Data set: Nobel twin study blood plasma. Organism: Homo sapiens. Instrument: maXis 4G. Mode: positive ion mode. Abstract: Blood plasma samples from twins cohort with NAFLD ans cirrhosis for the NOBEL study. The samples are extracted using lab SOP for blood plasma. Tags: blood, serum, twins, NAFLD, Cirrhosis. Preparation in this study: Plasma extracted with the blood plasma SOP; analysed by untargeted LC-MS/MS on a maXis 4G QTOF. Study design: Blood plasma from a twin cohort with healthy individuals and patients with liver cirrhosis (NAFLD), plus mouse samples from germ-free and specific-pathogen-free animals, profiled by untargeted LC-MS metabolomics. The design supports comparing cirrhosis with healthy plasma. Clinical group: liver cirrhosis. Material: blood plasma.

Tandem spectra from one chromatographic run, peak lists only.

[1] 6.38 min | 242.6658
85.0642 189
87.0784 222
110.9912 189
127.0318 999
141.0640 183
153.0170 233
161.0310 183
165.9591 283
183.0586 250
184.1811 211
185.9802 183
186.0647 200
186.1007 283
187.0710 189
220.1645 244
230.0937 389
234.1625 522
238.1438 189

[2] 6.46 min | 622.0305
225.9305 48
232.9213 60
245.9378 72
251.9282 35
269.9424 35
287.9502 53
291.9327 37
311.9501 52
331.9561 35
351.9544 43
373.9662 44
393.9676 59
413.9813 82
415.9680 44
475.9918 38
477.9901 90
540.0082 172
622.0294 999

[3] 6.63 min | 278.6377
113.0607 551
118.9192 586
123.0780 689
135.1150 603
159.0031 603
161.0983 655
162.9567 534
165.1201 810
169.0867 586
174.9805 637
195.9156 672
197.7779 999
199.0761 551
244.0246 603
244.9490 655
249.0932 569
251.1150 861
277.0550 741

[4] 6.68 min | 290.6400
85.0264 380
104.1069 999
109.9169 380
125.0009 703
147.1143 464
149.0120 492
150.0143 633
167.0529 506
168.8074 408
171.0906 577
198.9623 563
210.9734 352
220.0143 492
227.1810 295
240.0949 802
250.0640 549
254.1202 549
269.1005 380

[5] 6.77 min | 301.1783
117.0696 59
128.0588 41
134.0273 46
164.9858 59
175.0547 46
188.0141 41
201.9997 55
213.0975 48
233.1568 49
240.2361 53
255.1140 39
270.1548 39
279.0937 111
282.2807 186
297.1062 71
298.0999 46
299.1773 78
301.1772 999

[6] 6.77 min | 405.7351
110.0244 312
175.0749 234
184.0735 419
208.1356 257
208.9267 262
210.9793 307
266.8371 273
276.1479 541
291.1561 279
311.1919 301
317.1412 988
335.1552 999
336.1501 229
353.1614 441
354.1694 357
355.2006 251
384.7575 223
405.7316 759

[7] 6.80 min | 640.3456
106.0653 188
140.0692 146
152.0725 170
188.0936 922
206.1087 162
283.0201 514
294.0759 276
337.2730 999
338.2680 223
556.3088 670
557.3031 220
587.3046 167
604.3200 604
605.2043 156
605.3170 246
622.3408 668
623.3370 254
640.3417 766

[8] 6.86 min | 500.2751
104.1051 165
120.9701 245
184.0681 115
285.1398 118
292.0351 115
309.0331 150
337.2719 121
359.9865 127
361.2773 312
362.2828 124
445.2295 147
453.1198 167
457.2447 361
477.2054 124
481.3163 118
497.2472 130
497.3344 130
500.2701 999

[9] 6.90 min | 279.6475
81.0684 42
86.0962 262
104.1060 180
112.0164 45
112.9919 96
123.0774 49
124.9999 299
136.9297 147
139.0298 58
147.1214 41
148.0389 71
162.9485 98
181.0269 94
184.0722 522
198.9676 41
240.1020 999
258.0467 50
271.3390 51

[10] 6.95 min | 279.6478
86.0963 441
99.0460 376
104.1047 480
118.9253 409
119.0164 246
124.9987 603
131.0013 389
147.0964 246
162.9468 584
167.0391 246
181.0253 720
184.0742 999
185.1491 266
196.0931 428
203.0586 253
240.1010 850
246.9936 266
252.0411 311

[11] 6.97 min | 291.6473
86.0992 125
95.0848 61
104.1096 96
124.9981 138
164.9400 52
172.0993 55
180.9588 94
184.0760 298
201.1236 76
205.1537 49
219.1349 62
226.0177 66
233.1539 147
234.1585 74
240.0999 287
247.1129 49
249.1854 999
250.1899 143

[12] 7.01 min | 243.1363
141.9278 66
149.0568 71
185.0156 89
203.0996 34
219.0161 59
222.1186 32
230.1177 91
243.1384 999

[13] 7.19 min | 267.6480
86.0996 108
98.9865 146
125.0005 500
135.9216 99
136.9327 216
139.0323 118
158.0398 120
162.9459 125
166.0656 141
167.0481 251
169.0971 99
180.9573 320
181.0268 249
184.0746 999
231.1455 101
240.1039 757
242.1088 134
265.1101 125

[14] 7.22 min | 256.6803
83.0867 125
96.0629 122
100.0260 125
121.1006 156
125.0185 128
127.0345 825
135.1236 122
171.0206 241
185.1513 134
186.1066 159
195.1628 128
206.1996 128
224.1316 122
225.0447 144
230.0980 446
238.2081 125
248.1769 999
255.1531 125

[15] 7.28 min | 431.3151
97.0664 99
143.0940 99
171.1133 147
173.1271 101
177.1313 297
189.1283 81
202.1386 119
209.0782 81
219.1852 88
222.9740 110
229.1614 99
367.3057 112
371.1640 299
395.2916 403
403.2558 123
409.2727 95
429.1992 99
431.3213 999

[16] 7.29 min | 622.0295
121.0997 49
226.9761 41
227.9855 48
228.9103 39
245.9410 78
269.9358 123
271.2377 44
331.9496 52
333.9496 37
363.2283 53
363.2922 392
364.2908 69
475.9930 62
477.9886 107
540.0033 107
558.0110 43
620.2680 37
622.0295 999

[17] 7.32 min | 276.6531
83.0882 351
85.0996 522
86.1000 612
94.0741 342
112.9903 630
122.0178 468
128.9024 522
131.0044 486
180.9563 369
184.0755 999
196.9282 369
216.9780 342
235.1425 333
237.1316 360
237.9921 495
263.1312 387
267.6991 450
268.1501 477

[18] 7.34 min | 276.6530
83.0861 999
105.1131 506
112.9918 821
118.9193 821
124.9986 862
127.1083 561
149.0092 588
154.9445 903
158.0397 698
168.0416 493
178.9177 438
184.0765 452
226.0112 835
237.9934 493
240.0927 438
256.0065 903
273.2680 725
274.0147 561

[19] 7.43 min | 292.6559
104.1063 205
118.9215 251
125.0011 421
136.9319 298
150.0225 169
151.0059 333
162.9471 175
169.0224 187
183.0380 193
184.0701 999
184.1037 210
192.9531 193
199.0663 228
213.1161 175
237.1078 222
240.1021 432
250.9605 187
263.1316 240

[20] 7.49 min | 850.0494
139.1157 62
185.1736 75
192.0800 79
230.9638 77
245.9337 113
249.2183 90
299.9212 91
319.9346 97
391.9341 87
451.9777 74
471.9662 74
478.3402 77
486.2328 71
518.3264 131
601.1025 91
808.0015 999
809.0153 155
850.0555 230

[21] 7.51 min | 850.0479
86.1000 40
184.0770 55
227.9274 64
233.9865 45
297.9222 47
319.9330 77
339.9385 66
373.2365 66
480.3113 40
511.3814 40
518.3244 40
675.9794 77
734.5192 42
781.4276 39
808.0031 999
808.9952 113
830.4221 59
850.0452 203

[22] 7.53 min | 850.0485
104.1116 67
110.0707 84
136.0753 78
146.9796 60
184.0713 173
194.0903 62
212.9126 57
245.9373 69
319.9333 78
339.9408 58
452.9554 59
459.2527 76
523.2064 58
532.3401 65
675.9755 137
807.9996 999
809.0129 125
842.1507 81

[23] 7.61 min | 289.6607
86.0980 452
95.0829 481
125.0013 787
139.0335 306
149.0227 284
162.9463 554
180.9099 328
184.0784 357
188.9226 430
196.9353 408
212.0656 350
214.9437 343
240.1012 999
256.0000 598
258.0410 314
261.1342 539
268.0224 372
288.1494 539

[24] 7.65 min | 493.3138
104.1065 60
112.0484 11
125.0011 10
135.0871 8
166.0641 12
171.0643 9
184.0742 208
223.0986 9
259.1111 7
289.1990 7
305.2147 9
313.2702 12
349.2480 7
414.3252 7
439.0948 7
448.2306 8
478.3279 19
493.3143 999

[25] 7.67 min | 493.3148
86.0980 50
104.1068 210
125.0012 52
151.1610 27
184.0728 797
185.0760 67
258.1081 40
273.1638 30
292.2880 27
296.2144 27
317.1774 29
325.0807 27
343.2264 29
380.2561 27
397.2458 31
419.1925 32
451.9429 31
493.3138 999

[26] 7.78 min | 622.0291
212.9140 39
226.9093 37
228.9090 33
245.9400 57
254.9266 37
287.9484 39
289.9452 52
331.9582 35
333.9515 41
352.9434 57
393.9776 48
455.9920 43
475.9880 43
477.9894 37
496.0090 34
540.0061 158
558.0266 42
622.0308 999

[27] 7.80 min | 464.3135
117.0699 237
119.0894 242
127.1087 192
130.0647 247
162.9451 272
181.0491 202
197.1296 207
222.9729 308
227.1063 192
233.0455 222
269.1906 262
271.1985 257
390.2741 192
401.7848 298
416.0383 212
418.2968 197
419.1785 247
464.3088 999

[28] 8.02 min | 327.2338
77.0041 81
80.0578 139
96.0166 72
123.0821 70
123.1162 70
139.1754 68
145.1016 99
152.9521 76
157.1011 86
185.0997 68
203.1046 70
207.0565 79
213.1664 70
227.1456 68
241.1826 68
265.1989 95
323.8615 97
327.2361 999

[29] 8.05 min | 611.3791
86.0966 62
104.1084 75
180.9618 94
184.0759 174
235.0985 62
291.1117 52
320.1811 53
331.7003 51
341.3136 120
343.1800 53
343.3201 64
477.2262 49
487.2745 55
543.3470 87
546.3561 126
608.3174 214
609.3122 100
611.3765 999

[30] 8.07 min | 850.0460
146.9841 53
184.0753 403
328.9711 63
341.3051 129
343.6666 61
360.9283 59
487.2726 104
488.2804 50
525.3602 56
543.3870 51
546.3574 297
547.3665 84
563.9581 63
675.9659 60
789.5797 53
808.0033 999
809.0154 197
850.0541 198

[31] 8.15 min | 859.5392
133.0910 81
137.1270 73
146.9890 78
184.0726 146
188.0672 91
293.1544 75
337.2708 95
341.3090 110
477.2211 73
482.3286 123
503.3005 75
582.3254 80
599.5008 139
649.7967 73
761.4814 86
773.4192 100
782.5913 75
859.5333 999

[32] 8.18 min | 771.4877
144.9340 35
181.0234 31
181.1033 35
184.0748 485
185.0768 100
186.9112 37
199.0930 58
243.1134 41
311.6763 32
435.1983 44
503.3176 37
584.2070 38
685.3881 65
686.3937 58
721.8052 33
768.5034 32
768.5994 39
771.4877 999

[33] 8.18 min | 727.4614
104.1110 55
146.9795 59
184.0741 728
185.0768 94
269.2250 45
287.1500 57
336.2653 49
337.2734 148
374.9577 51
390.0987 50
390.2798 54
502.3432 47
618.3259 68
639.2750 48
641.3483 108
690.1796 48
725.5692 51
727.4602 999

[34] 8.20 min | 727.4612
104.1046 65
124.9999 102
155.0699 59
180.9576 54
183.9174 67
184.0740 999
185.0798 130
337.2739 163
338.2573 71
489.3117 57
504.2473 60
532.2407 54
546.3453 70
585.5118 66
649.4639 55
691.2204 55
725.5543 92
727.4604 908

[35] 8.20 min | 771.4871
104.1109 155
124.9978 59
151.0013 66
166.1639 72
184.0723 827
226.0848 66
236.9940 66
311.6774 63
359.2377 75
487.2842 70
516.2341 67
524.2515 65
546.3503 160
547.3649 99
682.0087 65
768.5990 105
769.4773 63
771.4871 999

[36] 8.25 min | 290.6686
86.0997 258
95.0829 330
104.1070 999
118.9203 618
124.0863 360
130.9994 165
174.9514 319
185.0954 515
192.9541 360
243.1164 350
251.2554 412
256.0001 196
270.1381 412
274.9807 278
280.0846 350

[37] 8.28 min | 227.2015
79.0531 146
81.0713 283
83.0506 225
83.0816 212
95.0514 150
101.0592 159
109.1005 234
111.0792 300
129.0951 296
139.1133 500
143.1084 159
149.0123 199
149.1350 296
153.1322 460
167.1825 217
191.1828 999
209.1896 747
221.1551 203

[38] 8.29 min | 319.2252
109.0925 114
129.0741 107
153.0101 118
176.0232 107
191.1087 136
194.9454 111
221.0250 111
221.1492 114
263.2332 100
278.1588 146
283.1693 128
284.6914 150
285.2512 171
299.1450 100
299.6743 168
309.2227 153
317.1778 150
319.2248 999

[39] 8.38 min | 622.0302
165.0897 47
168.0043 23
182.9723 22
191.1071 52
205.0654 22
248.9191 26
330.9533 23
393.9713 75
435.9807 22
475.9997 30
477.9896 39
506.4322 26
540.0063 66
558.0139 24
574.0347 41
619.4382 130
620.4406 41
622.0278 999

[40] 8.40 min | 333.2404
95.0183 83
102.0956 87
140.0291 112
149.0559 66
159.1168 74
226.1745 64
253.2936 78
266.9897 74
269.2111 104
274.0334 70
274.2455 83
276.9980 62
286.2073 89
289.1458 78
289.6917 72
331.2543 62
331.3019 91
333.2413 999

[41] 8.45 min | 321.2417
93.0705 128
142.9421 78
164.9356 114
205.1951 86
228.1011 83
233.0340 92
240.0881 230
245.9165 105
257.0240 75
262.0353 55
263.1564 61
285.1460 80
300.1797 83
301.2112 161
303.0603 69
319.1660 55
319.2260 522
321.2412 999

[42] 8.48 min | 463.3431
162.1403 253
243.1700 199
273.1353 178
294.3200 352
331.2214 203
335.2253 216
353.2915 187
391.4285 211
423.2471 187
427.3250 236
429.3358 294
445.3361 344
446.3283 232
447.3340 216
461.1933 199
461.2719 224
461.3216 999
463.3390 228

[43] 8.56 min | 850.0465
146.9811 84
184.0736 995
192.0058 59
227.9250 66
245.9331 70
254.0042 64
299.9230 227
595.2452 72
675.9834 197
678.4579 70
687.7052 63
693.9878 71
782.5821 62
783.5553 77
807.9987 999
809.0070 286
847.6601 90
850.0577 239

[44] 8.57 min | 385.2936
85.1007 83
93.0693 75
127.0247 123
143.0119 81
147.0791 94
152.0773 66
187.1472 79
282.0735 72
292.9796 112
300.1423 68
311.2883 61
327.2723 99
347.1243 77
349.1991 61
369.3057 66
383.1450 143
383.2247 101
385.2917 999

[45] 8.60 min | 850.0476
125.0020 48
146.9816 74
184.0735 827
228.9135 126
241.1365 55
245.9381 58
317.9445 47
337.2096 50
468.7634 64
563.9704 48
675.9775 51
682.1496 58
808.0026 999
809.0103 167
830.5350 47
846.5383 89
847.5490 57
850.0529 161

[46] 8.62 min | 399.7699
86.0977 267
123.1217 232
125.0014 165
135.0722 181
163.0183 216
170.0496 209
184.0741 311
257.1242 169
260.0503 224
313.2292 212
321.2071 209
331.2225 165
333.2237 205
335.1975 209
339.2239 999
357.2303 299
376.8049 157
399.7647 236

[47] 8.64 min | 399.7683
86.0955 371
101.0538 301
163.0074 362
184.0704 627
197.9338 292
207.1470 309
238.0662 318
265.2795 327
295.1980 734
297.1822 345
321.2141 557
331.2141 336
339.2139 742
340.2242 707
355.2114 424
356.3445 389
357.2298 999
399.7733 327

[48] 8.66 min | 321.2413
167.9766 79
177.0404 87
196.0365 54
219.0546 68
230.0718 119
232.8873 84
241.1936 79
263.1239 81
290.9845 79
297.7418 73
319.1411 68
319.2340 250
321.2444 999

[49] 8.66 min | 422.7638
80.9484 390
109.0647 364
172.9911 324
193.0823 331
239.1464 331
290.2523 337
313.2091 397
331.2138 278
343.1940 324
343.2162 311
344.0324 331
357.2322 443
361.2653 284
367.1953 635
368.1985 999
380.1691 337
383.3188 291
419.2677 298

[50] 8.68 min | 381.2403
81.0698 76
111.1196 78
115.0848 76
171.0439 80
179.0697 78
184.0680 67
194.1284 92
262.2527 80
268.1579 80
293.1594 78
309.9009 92
311.1021 87
317.0603 72
331.2105 69
337.1658 69
338.6732 94
361.3206 74
381.2368 999

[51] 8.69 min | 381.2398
129.0666 110
134.0903 90
139.1046 85
169.0466 85
184.0752 90
193.1355 112
198.0082 127
202.1073 92
273.0899 112
316.8103 92
319.2326 120
320.2245 125
327.1995 125
341.2397 97
343.2544 105
348.1563 132
379.2515 135
381.2415 999

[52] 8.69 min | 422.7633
95.0872 269
99.1153 175
123.1201 252
125.0007 295
140.0691 218
145.0408 213
145.1024 171
163.0211 196
184.0735 384
235.0349 162
339.2193 252
343.1929 201
351.2133 213
361.2044 184
367.1960 999
368.2002 324
392.7851 171
422.7611 324

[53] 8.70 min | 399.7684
80.9488 91
95.0859 96
109.0983 78
143.0230 122
181.0201 73
262.2585 98
264.2662 76
296.2001 127
307.2262 80
321.2103 93
332.2144 127
334.2556 96
337.2063 91
339.2208 999
340.2245 351
349.2534 89
357.2331 472
380.7824 118

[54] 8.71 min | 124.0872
82.0369 32
124.0873 999

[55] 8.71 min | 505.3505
93.0697 117
119.0827 117
149.0921 120
175.1333 172
184.0736 157
223.1393 120
267.2047 117
283.1945 163
327.2348 111
346.1989 135
379.9598 114
387.2527 114
433.2961 132
462.2659 126
471.7159 151
503.3345 317
503.8347 194
505.3538 999

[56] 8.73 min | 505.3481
125.0224 81
135.0810 131
143.0843 101
184.0770 192
190.0395 79
227.1251 97
254.2444 79
265.1323 77
283.1868 251
440.7803 117
445.2687 97
461.3633 89
462.9995 101
477.7628 93
489.3560 170
491.3655 109
503.3493 105
505.3503 999

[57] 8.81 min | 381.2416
116.1123 65
124.9995 71
133.1028 64
135.1140 81
137.1380 77
139.1432 73
184.0722 175
193.0220 87
193.0639 87
201.1283 81
203.1799 106
231.2195 71
242.1000 64
302.0377 69
327.1557 64
343.1895 87
379.3058 67
381.2447 999

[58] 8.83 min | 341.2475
81.0437 467
85.0311 429
91.0546 439
109.1016 485
115.0515 504
129.0655 495
133.1037 411
135.0860 448
143.0851 784
159.1176 999
184.0739 850
187.1063 663
223.1690 560
225.1680 728
227.1856 467
247.0917 607
309.2183 952
339.3450 626

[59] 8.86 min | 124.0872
84.9546 59
124.0865 999

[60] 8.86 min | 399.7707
86.0956 474
101.0572 212
107.0833 268
159.1170 246
181.0283 229
184.0755 843
263.2045 251
266.2790 240
272.1211 223
293.2363 290
318.2029 296
339.2249 999
340.2219 352
357.2322 385
361.1241 262
381.2492 329
390.7972 234
397.2549 262

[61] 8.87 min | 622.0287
184.0733 120
185.9509 22
191.9580 20
227.9264 29
229.9303 22
249.9415 19
252.9264 31
287.9510 28
331.1630 19
349.9709 22
381.2414 20
415.9703 34
464.2395 23
477.9817 34
540.0073 105
619.4372 87
620.3975 20
622.0290 999

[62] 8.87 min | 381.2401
120.0548 71
173.1317 61
182.9939 75
184.0736 86
185.0741 77
221.0866 67
237.1096 71
257.1850 60
259.0839 61
267.1735 94
307.0315 73
315.2781 96
340.0547 61
343.2583 108
356.2343 90
363.2684 96
379.3209 90
381.2405 999

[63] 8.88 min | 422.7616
86.0974 309
96.0462 151
133.0843 207
136.0316 189
208.1290 172
250.1453 154
293.1027 151
315.1657 165
335.2088 182
341.1799 165
345.2171 168
367.1961 999
368.2000 301
369.1932 147
390.2874 189
419.2537 330
420.1919 147
420.2888 161

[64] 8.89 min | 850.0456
164.9617 69
167.9391 49
173.0707 43
184.0735 999
185.0796 110
227.9282 95
432.9357 55
479.3339 44
567.3138 47
675.9781 78
807.9980 914
809.0033 205
818.5446 60
828.5551 61
846.5400 161
847.5443 112
848.4772 44
850.0460 190

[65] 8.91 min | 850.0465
125.0017 51
184.0736 999
210.9227 33
245.9359 50
319.2269 35
388.9871 45
478.3365 34
486.3337 33
655.9719 39
675.9766 54
783.5746 34
807.9994 413
809.0048 66
810.0189 40
828.5417 58
846.5511 140
847.5551 123
850.0422 165

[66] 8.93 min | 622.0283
186.9679 42
204.9874 30
210.9229 29
225.9346 28
227.9278 46
229.9215 58
246.9231 75
247.9361 42
267.9445 49
288.9259 32
289.9442 35
290.9243 33
292.9287 29
373.9619 29
393.9765 29
475.9937 53
540.0019 116
622.0294 999

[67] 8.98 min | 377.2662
81.0708 161
101.0626 81
156.0788 90
164.9105 70
184.0735 81
195.1226 66
201.1623 79
217.1460 81
223.1701 150
223.2115 75
333.7794 81
334.2084 68
339.1771 97
341.1852 88
363.8467 92
368.3444 68
375.2852 86
377.2670 999

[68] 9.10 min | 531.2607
121.1028 33
239.0944 25
263.0376 31
265.1814 42
292.2309 27
319.1118 69
375.1664 112
419.1614 26
429.7431 28
431.2307 89
479.3768 27
487.2954 96
488.2985 88
505.2299 38
515.2429 26
518.5098 33
529.3923 28
531.2646 999

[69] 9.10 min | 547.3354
184.0742 25
263.0462 408
264.0484 55
319.1110 356
320.1140 92
375.1733 877
376.1762 170
377.1860 48
393.1879 44
431.2347 365
432.2367 90
487.2990 999
488.3022 257
489.3011 62
509.2799 194
510.2832 36

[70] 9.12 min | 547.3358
263.0473 502
264.0507 64
265.0448 30
319.1112 407
320.1107 114
375.1715 850
376.1772 156
393.1890 26
431.2355 350
432.2386 102
433.2463 26
487.2126 23
487.2978 999
488.3017 354
489.3094 47
509.2819 219
510.2854 58

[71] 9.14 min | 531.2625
146.1012 38
184.0758 42
261.1316 43
263.0493 100
319.1067 88
353.0443 39
361.2292 46
375.1772 113
431.2294 66
449.2611 46
475.3277 41
487.3029 145
488.3071 87
497.4705 47
505.2839 42
515.2177 42
529.3505 49
531.2598 999

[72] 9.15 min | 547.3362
183.0861 28
184.0683 46
263.0461 458
264.0522 33
319.1091 444
320.1142 87
375.1726 976
376.1781 185
377.1815 44
393.1816 29
431.2365 310
432.2402 116
487.2982 999
488.2987 267
489.3086 45
509.2804 216
510.2789 42
536.9910 32

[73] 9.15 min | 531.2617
95.0870 59
176.1157 40
284.1953 43
292.2267 48
295.2626 40
319.1153 80
361.2406 51
375.1690 196
376.1716 86
377.1915 41
380.2720 41
431.2346 162
477.2397 60
487.2863 85
488.3020 91
495.3861 46
529.3428 69
531.2627 999

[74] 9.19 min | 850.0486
182.9798 54
184.0722 999
185.0766 107
222.8107 55
236.9608 79
245.9361 80
247.9321 71
509.2816 71
510.2863 68
543.2476 47
603.4224 44
672.4873 49
675.9644 92
807.9960 910
809.0108 220
846.5349 88
848.4796 58
850.0385 175
